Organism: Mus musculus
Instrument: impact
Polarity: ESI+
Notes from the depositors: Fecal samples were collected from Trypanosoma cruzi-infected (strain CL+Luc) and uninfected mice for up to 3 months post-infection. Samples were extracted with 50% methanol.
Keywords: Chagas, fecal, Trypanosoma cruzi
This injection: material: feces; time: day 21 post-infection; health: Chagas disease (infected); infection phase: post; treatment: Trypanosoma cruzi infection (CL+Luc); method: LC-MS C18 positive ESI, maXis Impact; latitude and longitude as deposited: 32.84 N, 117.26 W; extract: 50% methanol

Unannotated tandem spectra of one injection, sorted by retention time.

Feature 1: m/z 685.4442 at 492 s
m/z 117.0955 : 9%; 131.0748 : 5%; 157.1270 : 3%; 175.1382 : 8%; 186.1285 : 3%; 233.1805 : 3%; 331.2098 : 3%; 361.1833 : 3%; 389.2519 : 4%; 419.2243 : 3%; 447.2997 : 5%; 535.3037 : 3%; 625.4049 : 3%; 685.4450 : 100%.

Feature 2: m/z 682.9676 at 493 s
m/z 99.0851 : 17%; 108.0902 : 17%; 115.0794 : 17%; 117.0947 : 38%; 131.0717 : 24%; 175.1367 : 30%; 233.1681 : 19%; 337.2136 : 20%; 447.3002 : 20%; 625.7363 : 18%; 626.0758 : 17%; 679.4547 : 100%; 679.9590 : 62%; 680.4527 : 38%.

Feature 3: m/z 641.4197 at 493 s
m/z 87.0488 : 2%; 117.0934 : 5%; 175.1366 : 3%; 389.2148 : 2%; 389.2555 : 2%; 447.2649 : 3%; 505.2922 : 3%; 505.3371 : 2%; 581.3875 : 2%; 581.7151 : 4%; 612.4142 : 3%; 612.9119 : 3%; 639.3866 : 2%; 641.4180 : 100%.

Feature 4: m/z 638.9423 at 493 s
m/z 117.0949 : 100%; 175.1364 : 61%; 389.2226 : 37%; 447.2599 : 35%; 581.3892 : 33%; 581.7221 : 32%; 612.4174 : 35%; 612.9221 : 65%; 621.3804 : 31%; 635.3983 : 68%; 635.7408 : 65%; 636.0766 : 35%; 636.3947 : 44%; 637.3809 : 53%.

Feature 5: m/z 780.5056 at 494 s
m/z 99.0849 : 3%; 115.0786 : 3%; 117.0952 : 9%; 157.1259 : 2%; 175.1373 : 6%; 186.1270 : 3%; 233.1784 : 3%; 447.3011 : 3%; 493.2672 : 3%; 667.3828 : 3%; 693.9850 : 3%; 725.4266 : 3%; 778.8682 : 2%; 780.5051 : 100%.

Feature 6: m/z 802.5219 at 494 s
m/z 99.0850 : 3%; 117.0944 : 11%; 157.1092 : 5%; 175.1367 : 10%; 186.1273 : 5%; 233.1779 : 5%; 383.3347 : 4%; 389.2560 : 4%; 401.3444 : 22%; 402.3466 : 7%; 537.2881 : 3%; 653.3715 : 3%; 769.4620 : 4%; 802.5193 : 100%.

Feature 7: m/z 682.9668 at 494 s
m/z 117.0938 : 65%; 175.1360 : 31%; 273.1772 : 22%; 477.2786 : 20%; 661.4553 : 20%; 679.4572 : 100%; 679.9627 : 39%; 680.4612 : 28%; 681.4170 : 36%.

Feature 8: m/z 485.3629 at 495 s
m/z 483.3816 : 27%; 485.3616 : 100%.

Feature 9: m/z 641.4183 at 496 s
m/z 117.0601 : 2%; 117.0933 : 3%; 157.1096 : 2%; 175.1395 : 5%; 313.2004 : 3%; 389.2152 : 4%; 389.2548 : 4%; 505.2997 : 3%; 563.3457 : 3%; 582.2488 : 3%; 612.4191 : 5%; 612.9197 : 3%; 621.3661 : 2%; 641.4193 : 100%.

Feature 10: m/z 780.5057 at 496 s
m/z 117.0955 : 6%; 157.1098 : 3%; 157.1239 : 3%; 175.1360 : 6%; 186.1279 : 4%; 233.1774 : 3%; 447.2925 : 2%; 493.2640 : 2%; 551.3046 : 3%; 609.3397 : 3%; 667.3908 : 2%; 725.4309 : 2%; 778.8707 : 2%; 780.5060 : 100%.

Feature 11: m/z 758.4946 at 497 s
m/z 103.0431 : 2%; 117.0952 : 4%; 157.1057 : 3%; 157.1257 : 3%; 175.1367 : 5%; 186.1287 : 2%; 233.1797 : 3%; 313.2040 : 2%; 389.2583 : 3%; 447.2963 : 4%; 623.3578 : 3%; 681.3985 : 3%; 739.4503 : 3%; 758.4921 : 100%.

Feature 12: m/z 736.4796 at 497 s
m/z 115.0804 : 2%; 117.0943 : 6%; 157.1103 : 3%; 157.1280 : 4%; 175.1366 : 5%; 186.1269 : 2%; 215.1471 : 2%; 233.1769 : 2%; 347.1712 : 2%; 389.2556 : 2%; 447.2948 : 4%; 579.3385 : 3%; 695.4128 : 3%; 736.4798 : 100%.

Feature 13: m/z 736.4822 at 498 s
m/z 103.0443 : 4%; 117.0943 : 6%; 157.1086 : 3%; 157.1261 : 3%; 175.1376 : 6%; 233.1756 : 2%; 389.2511 : 3%; 405.2106 : 2%; 447.2986 : 3%; 505.3394 : 3%; 521.2960 : 3%; 637.3762 : 2%; 695.4167 : 3%; 736.4792 : 100%.

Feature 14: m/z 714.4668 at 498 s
m/z 115.0802 : 2%; 117.0960 : 4%; 131.0732 : 2%; 157.1276 : 2%; 175.1360 : 5%; 186.1284 : 2%; 233.1801 : 2%; 389.2520 : 3%; 419.2300 : 4%; 447.2923 : 2%; 477.2661 : 2%; 651.3940 : 2%; 709.4338 : 4%; 714.4677 : 100%.

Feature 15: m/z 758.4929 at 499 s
m/z 117.0953 : 8%; 157.1073 : 3%; 175.1372 : 4%; 186.1298 : 2%; 233.1800 : 3%; 313.2051 : 2%; 371.2436 : 2%; 389.2539 : 2%; 447.2961 : 2%; 449.2424 : 3%; 623.3581 : 2%; 681.4016 : 2%; 713.9548 : 4%; 758.4951 : 100%.

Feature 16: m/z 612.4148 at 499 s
m/z 117.0956 : 3%; 157.1085 : 1%; 175.1362 : 4%; 186.1302 : 2%; 233.1776 : 2%; 315.1958 : 2%; 389.2539 : 5%; 447.2956 : 4%; 505.3373 : 3%; 556.7085 : 2%; 557.3735 : 2%; 563.3869 : 2%; 610.7192 : 2%; 612.4173 : 100%.

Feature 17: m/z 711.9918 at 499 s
m/z 87.0496 : 29%; 99.0861 : 42%; 117.0964 : 100%; 175.1376 : 86%; 186.1272 : 27%; 233.1770 : 32%; 389.2547 : 40%; 447.2938 : 29%; 535.3035 : 26%; 593.3563 : 29%; 651.3942 : 34%; 708.4659 : 51%; 709.4363 : 55%; 710.4368 : 59%.

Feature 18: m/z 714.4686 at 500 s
m/z 103.0433 : 4%; 117.0948 : 5%; 147.0722 : 2%; 175.1361 : 4%; 186.1273 : 2%; 389.2574 : 3%; 419.2297 : 2%; 447.2960 : 3%; 477.2663 : 2%; 535.3122 : 2%; 593.3509 : 3%; 651.4025 : 2%; 709.4337 : 3%; 714.4677 : 100%.

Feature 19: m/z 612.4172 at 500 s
m/z 99.0859 : 2%; 117.0943 : 4%; 175.1351 : 3%; 313.2027 : 2%; 331.2128 : 3%; 389.2528 : 6%; 445.2796 : 1%; 447.2971 : 4%; 448.3021 : 2%; 505.3357 : 3%; 506.3379 : 2%; 557.0399 : 2%; 563.3724 : 2%; 612.4164 : 100%.

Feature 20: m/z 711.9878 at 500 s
m/z 103.0436 : 65%; 117.0944 : 60%; 157.1270 : 31%; 175.1367 : 76%; 233.1770 : 33%; 389.2550 : 60%; 419.2275 : 31%; 447.2960 : 33%; 477.2688 : 29%; 535.3062 : 42%; 708.4677 : 54%; 708.9883 : 36%; 709.1315 : 38%; 709.4476 : 100%.

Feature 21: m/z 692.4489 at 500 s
m/z 103.0414 : 2%; 117.0961 : 7%; 175.1355 : 3%; 179.1001 : 2%; 186.1271 : 2%; 233.1758 : 3%; 389.2501 : 3%; 433.2380 : 3%; 447.2852 : 3%; 607.3709 : 3%; 635.0889 : 2%; 685.4209 : 2%; 689.4385 : 2%; 692.4531 : 100%.

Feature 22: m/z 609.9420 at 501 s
m/z 115.0810 : 24%; 117.0946 : 100%; 175.1373 : 68%; 331.2137 : 47%; 371.2417 : 33%; 389.2543 : 77%; 447.2923 : 75%; 448.2901 : 28%; 505.3333 : 53%; 563.3698 : 42%; 606.3827 : 85%; 606.7217 : 86%; 607.0453 : 73%; 607.3968 : 26%.

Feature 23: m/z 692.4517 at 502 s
m/z 117.0948 : 6%; 175.1367 : 2%; 186.1285 : 3%; 233.1746 : 2%; 375.2049 : 3%; 389.2495 : 2%; 433.2396 : 3%; 447.2968 : 4%; 549.3256 : 3%; 607.3610 : 3%; 663.4542 : 2%; 665.4017 : 3%; 689.4499 : 2%; 692.4539 : 100%.

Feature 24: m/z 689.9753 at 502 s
m/z 87.0506 : 26%; 117.0956 : 100%; 157.1085 : 49%; 157.1254 : 36%; 175.1374 : 74%; 233.1786 : 39%; 313.2013 : 36%; 375.2016 : 32%; 389.2561 : 38%; 433.2450 : 47%; 447.2945 : 33%; 607.3693 : 26%; 665.4050 : 26%; 686.4705 : 33%.

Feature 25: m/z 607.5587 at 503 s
m/z 117.0952 : 13%; 123.1199 : 12%; 135.1209 : 12%; 149.1360 : 18%; 163.1536 : 14%; 179.1831 : 15%; 203.1829 : 16%; 217.1996 : 12%; 243.2133 : 12%; 257.2322 : 16%; 285.2613 : 18%; 369.3541 : 100%; 370.3579 : 37%; 606.0516 : 35%.

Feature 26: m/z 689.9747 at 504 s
m/z 103.0466 : 36%; 117.0956 : 84%; 133.0899 : 67%; 157.1109 : 40%; 157.1261 : 46%; 175.1386 : 78%; 233.1767 : 47%; 447.2957 : 48%; 635.0927 : 50%; 635.4204 : 30%; 665.4047 : 30%; 685.9649 : 34%; 686.4656 : 100%; 686.9641 : 36%.

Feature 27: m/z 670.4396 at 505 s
m/z 99.0860 : 4%; 117.0943 : 7%; 133.0901 : 3%; 157.1077 : 3%; 175.1383 : 4%; 313.2019 : 3%; 371.2386 : 3%; 389.2207 : 4%; 389.2552 : 4%; 505.3008 : 5%; 563.3497 : 3%; 641.4400 : 6%; 641.9333 : 4%; 670.4401 : 100%.

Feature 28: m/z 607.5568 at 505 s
m/z 117.0947 : 27%; 121.1041 : 13%; 135.1223 : 15%; 149.1361 : 19%; 189.1677 : 18%; 257.2309 : 15%; 285.2602 : 18%; 369.3551 : 100%; 370.3596 : 31%; 447.2934 : 19%; 505.3307 : 15%; 546.7026 : 12%; 563.3750 : 13%; 606.0529 : 33%.

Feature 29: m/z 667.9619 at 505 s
m/z 117.0581 : 22%; 117.0960 : 41%; 157.1242 : 19%; 175.1364 : 29%; 233.1773 : 27%; 313.2009 : 23%; 389.2537 : 19%; 641.4429 : 20%; 641.9361 : 30%; 664.4452 : 20%; 664.7701 : 49%; 665.0956 : 100%; 665.4300 : 79%; 665.7689 : 42%.

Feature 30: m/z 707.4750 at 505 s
m/z 99.0848 : 6%; 115.0791 : 5%; 117.0954 : 16%; 131.0741 : 6%; 133.0872 : 7%; 175.1373 : 10%; 649.4366 : 7%; 649.7672 : 9%; 650.1012 : 7%; 670.4418 : 12%; 670.9440 : 12%; 704.4313 : 10%; 705.4326 : 7%; 707.4767 : 100%.

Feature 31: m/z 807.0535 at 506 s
m/z 99.0832 : 40%; 117.0952 : 91%; 157.1092 : 37%; 175.1364 : 100%; 186.1294 : 44%; 233.1777 : 59%; 369.3516 : 59%; 370.3589 : 30%; 389.2552 : 45%; 447.2932 : 34%; 667.3904 : 34%; 725.4317 : 47%; 783.4713 : 36%; 803.5389 : 49%.

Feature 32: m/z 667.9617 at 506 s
m/z 115.0797 : 16%; 117.0939 : 43%; 175.1375 : 32%; 447.2671 : 17%; 447.2903 : 20%; 505.3044 : 17%; 610.0741 : 21%; 641.4344 : 20%; 664.4406 : 20%; 664.7679 : 73%; 664.9563 : 17%; 665.0965 : 100%; 665.4329 : 85%; 665.7652 : 43%.

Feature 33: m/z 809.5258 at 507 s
m/z 117.0947 : 12%; 157.1087 : 6%; 175.1367 : 8%; 180.0911 : 4%; 186.1271 : 5%; 233.1781 : 3%; 331.2143 : 4%; 369.3550 : 5%; 389.2537 : 5%; 447.2943 : 4%; 667.3876 : 3%; 725.4320 : 4%; 783.4694 : 4%; 809.5272 : 100%.

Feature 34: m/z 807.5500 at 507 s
m/z 99.0858 : 49%; 117.0956 : 100%; 157.1275 : 46%; 175.1360 : 72%; 233.1787 : 46%; 369.3526 : 37%; 377.1755 : 30%; 389.2542 : 37%; 505.3350 : 32%; 667.3820 : 37%; 725.4345 : 36%; 783.4783 : 33%; 803.5406 : 29%; 804.0399 : 55%.

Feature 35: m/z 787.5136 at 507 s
m/z 103.0420 : 3%; 115.0793 : 3%; 117.0960 : 8%; 157.1080 : 3%; 157.1266 : 4%; 175.1367 : 6%; 186.1271 : 5%; 233.1784 : 4%; 389.2515 : 3%; 447.2943 : 3%; 505.3344 : 3%; 681.4007 : 3%; 739.4521 : 4%; 787.5121 : 100%.

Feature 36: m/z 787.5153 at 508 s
m/z 99.0847 : 3%; 115.0794 : 2%; 117.0949 : 7%; 157.1097 : 3%; 175.1369 : 8%; 186.1290 : 3%; 233.1792 : 3%; 389.2547 : 3%; 391.1960 : 3%; 447.2959 : 5%; 565.3239 : 3%; 681.4022 : 3%; 739.4448 : 3%; 787.5134 : 100%.

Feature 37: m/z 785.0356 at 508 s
m/z 87.0474 : 29%; 99.0849 : 46%; 115.0803 : 27%; 117.0944 : 83%; 157.1272 : 46%; 175.1373 : 100%; 233.1807 : 39%; 235.1202 : 29%; 389.2549 : 42%; 391.1946 : 30%; 447.2960 : 32%; 781.0255 : 52%; 781.5236 : 91%; 782.0273 : 56%.

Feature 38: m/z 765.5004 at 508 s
m/z 117.0951 : 8%; 157.1069 : 4%; 157.1255 : 3%; 175.1357 : 6%; 186.1288 : 4%; 233.1781 : 3%; 389.2524 : 4%; 447.2957 : 3%; 521.3008 : 3%; 579.3423 : 3%; 637.3772 : 3%; 695.4133 : 3%; 753.4634 : 4%; 765.4998 : 100%.

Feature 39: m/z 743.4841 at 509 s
m/z 99.0858 : 3%; 117.0947 : 10%; 157.1060 : 4%; 157.1256 : 3%; 175.1367 : 4%; 186.1286 : 6%; 233.1778 : 4%; 361.1907 : 3%; 389.2523 : 4%; 419.2291 : 3%; 535.3126 : 3%; 593.3531 : 3%; 709.4344 : 3%; 743.4863 : 100%.

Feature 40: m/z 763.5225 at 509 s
m/z 99.0846 : 46%; 115.0792 : 43%; 117.0950 : 100%; 157.1080 : 42%; 157.1266 : 43%; 175.1359 : 85%; 186.1268 : 36%; 233.1775 : 39%; 389.2515 : 45%; 405.2077 : 34%; 463.2563 : 27%; 521.3000 : 37%; 579.3386 : 33%; 637.3774 : 37%.

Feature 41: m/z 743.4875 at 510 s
m/z 99.0841 : 3%; 103.0432 : 3%; 117.0959 : 8%; 157.1250 : 3%; 175.1365 : 5%; 186.1307 : 3%; 233.1784 : 4%; 389.2540 : 5%; 447.2950 : 4%; 505.3341 : 4%; 593.3501 : 3%; 651.3950 : 3%; 741.4524 : 3%; 743.4885 : 100%.

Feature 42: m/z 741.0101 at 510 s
m/z 99.0846 : 38%; 103.0438 : 42%; 115.0794 : 51%; 117.0944 : 100%; 157.1250 : 92%; 175.1369 : 76%; 233.1783 : 71%; 380.2497 : 37%; 389.2532 : 55%; 409.2717 : 43%; 496.3313 : 39%; 651.3904 : 42%; 709.4277 : 46%; 737.5026 : 61%.

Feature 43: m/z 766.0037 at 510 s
m/z 99.0858 : 6%; 103.0445 : 4%; 117.0948 : 10%; 157.1067 : 4%; 157.1280 : 4%; 175.1371 : 10%; 186.1290 : 6%; 233.1780 : 6%; 447.2958 : 5%; 579.3374 : 4%; 637.3821 : 5%; 695.4194 : 4%; 764.1918 : 8%; 766.0027 : 100%.

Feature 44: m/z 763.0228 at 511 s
m/z 103.0427 : 18%; 115.0793 : 27%; 117.0952 : 55%; 157.1066 : 26%; 157.1264 : 32%; 175.1369 : 41%; 233.1791 : 36%; 389.2576 : 19%; 447.2924 : 23%; 521.2912 : 19%; 637.3763 : 19%; 759.5136 : 100%; 760.0062 : 51%; 761.4645 : 19%.

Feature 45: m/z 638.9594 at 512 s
m/z 117.0951 : 43%; 175.1359 : 20%; 313.2003 : 16%; 331.2125 : 17%; 389.2533 : 39%; 447.2950 : 41%; 505.3359 : 24%; 563.3763 : 30%; 621.4246 : 19%; 635.4130 : 85%; 635.7498 : 100%; 636.0812 : 86%; 636.4095 : 41%; 637.3989 : 19%.

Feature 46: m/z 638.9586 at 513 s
m/z 117.0951 : 39%; 175.1362 : 29%; 233.1771 : 16%; 313.2044 : 19%; 331.2097 : 17%; 389.2523 : 31%; 447.2930 : 24%; 505.3360 : 23%; 563.3836 : 14%; 635.4101 : 75%; 635.7476 : 100%; 636.0839 : 65%; 636.4157 : 30%; 637.4272 : 14%.

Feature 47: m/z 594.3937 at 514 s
m/z 117.0955 : 24%; 175.1363 : 26%; 331.2120 : 13%; 389.2500 : 26%; 407.1944 : 14%; 447.2597 : 11%; 447.2949 : 15%; 505.3314 : 10%; 553.3191 : 10%; 591.0367 : 13%; 591.3863 : 76%; 591.7207 : 100%; 592.0534 : 56%; 592.3864 : 32%.

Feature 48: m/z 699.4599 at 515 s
m/z 117.0947 : 4%; 133.0898 : 4%; 175.1370 : 5%; 389.2527 : 3%; 447.2613 : 2%; 447.2966 : 2%; 505.3030 : 2%; 639.4233 : 3%; 639.7623 : 2%; 679.4272 : 3%; 696.4645 : 2%; 697.0831 : 3%; 697.4237 : 4%; 699.4608 : 100%.

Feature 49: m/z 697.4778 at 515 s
m/z 99.0851 : 40%; 117.0951 : 93%; 133.0903 : 46%; 157.1258 : 34%; 175.1368 : 100%; 233.1764 : 40%; 331.2149 : 32%; 389.2135 : 38%; 389.2584 : 36%; 447.2887 : 33%; 505.3048 : 36%; 639.4257 : 41%; 670.4536 : 34%; 670.9629 : 43%.

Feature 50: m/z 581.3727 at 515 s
m/z 103.0419 : 12%; 117.0957 : 8%; 157.1061 : 8%; 175.1367 : 8%; 184.0782 : 6%; 313.2045 : 9%; 331.2094 : 7%; 371.2452 : 8%; 389.2570 : 14%; 421.2035 : 7%; 447.2979 : 16%; 505.3353 : 11%; 541.3310 : 6%; 581.3712 : 100%.

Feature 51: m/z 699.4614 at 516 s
m/z 117.0958 : 6%; 175.1361 : 6%; 186.1275 : 3%; 233.1788 : 3%; 389.2556 : 5%; 447.2944 : 3%; 505.3033 : 3%; 505.3362 : 3%; 639.7622 : 3%; 670.4609 : 3%; 697.0925 : 4%; 697.4183 : 3%; 697.7530 : 3%; 699.4612 : 100%.

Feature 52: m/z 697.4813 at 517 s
m/z 117.0950 : 100%; 133.0883 : 38%; 157.1100 : 38%; 157.1266 : 52%; 175.1372 : 79%; 389.2520 : 47%; 447.2880 : 54%; 563.3487 : 61%; 639.4195 : 44%; 639.7623 : 69%; 670.9604 : 40%; 693.9691 : 45%; 695.4323 : 66%; 695.9771 : 62%.

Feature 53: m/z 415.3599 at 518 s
m/z 151.0800 : 100%; 152.0837 : 13%; 191.1090 : 20%; 205.1273 : 11%; 338.0880 : 5%.

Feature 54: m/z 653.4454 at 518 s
m/z 115.0807 : 42%; 117.0939 : 83%; 133.0898 : 72%; 177.1161 : 52%; 389.2434 : 43%; 405.2491 : 46%; 447.2965 : 60%; 535.3510 : 48%; 595.4001 : 78%; 595.7342 : 100%; 596.0720 : 46%; 650.0847 : 69%; 650.4254 : 96%; 650.7537 : 47%.

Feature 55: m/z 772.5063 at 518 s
m/z 115.0804 : 4%; 117.0957 : 8%; 157.1265 : 4%; 175.1363 : 6%; 186.1282 : 5%; 215.1479 : 3%; 233.1802 : 3%; 389.2527 : 5%; 447.2954 : 5%; 505.3369 : 3%; 535.3109 : 4%; 651.3959 : 3%; 767.4744 : 3%; 772.5083 : 100%.

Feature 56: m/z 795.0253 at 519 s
m/z 115.0793 : 4%; 117.0958 : 9%; 157.1268 : 4%; 175.1373 : 8%; 233.1783 : 4%; 389.2472 : 4%; 447.2959 : 5%; 505.3355 : 4%; 621.4166 : 4%; 637.3764 : 4%; 791.5131 : 4%; 791.8500 : 6%; 792.1810 : 3%; 795.0236 : 100%.

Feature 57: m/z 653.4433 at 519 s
m/z 89.0637 : 40%; 115.0810 : 40%; 117.0949 : 100%; 133.0892 : 60%; 144.0800 : 36%; 175.1374 : 73%; 389.2516 : 57%; 447.2970 : 48%; 505.3326 : 35%; 563.3781 : 37%; 595.4038 : 60%; 595.7277 : 62%; 650.0878 : 51%; 650.4223 : 59%.

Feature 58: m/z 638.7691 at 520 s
m/z 115.0784 : 41%; 117.0959 : 100%; 133.0890 : 44%; 157.1263 : 53%; 175.1349 : 69%; 233.1783 : 39%; 389.2501 : 59%; 447.2932 : 71%; 505.3366 : 64%; 563.3793 : 42%; 580.7267 : 42%; 581.0590 : 38%; 635.4085 : 70%; 635.7495 : 73%.

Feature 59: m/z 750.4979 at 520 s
m/z 117.0948 : 8%; 175.1382 : 6%; 186.1281 : 3%; 233.1765 : 4%; 389.2508 : 5%; 433.2437 : 4%; 447.2990 : 4%; 665.4093 : 3%; 711.9583 : 4%; 747.4862 : 21%; 747.8192 : 26%; 748.1534 : 20%; 748.4946 : 9%; 750.4946 : 100%.

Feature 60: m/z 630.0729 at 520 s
m/z 89.0639 : 7%; 115.0795 : 6%; 117.0953 : 21%; 175.1377 : 12%; 331.2119 : 8%; 389.2513 : 10%; 447.2957 : 12%; 469.2735 : 7%; 505.3261 : 6%; 610.7415 : 6%; 621.4180 : 7%; 625.3360 : 6%; 627.4217 : 7%; 630.0687 : 100%.
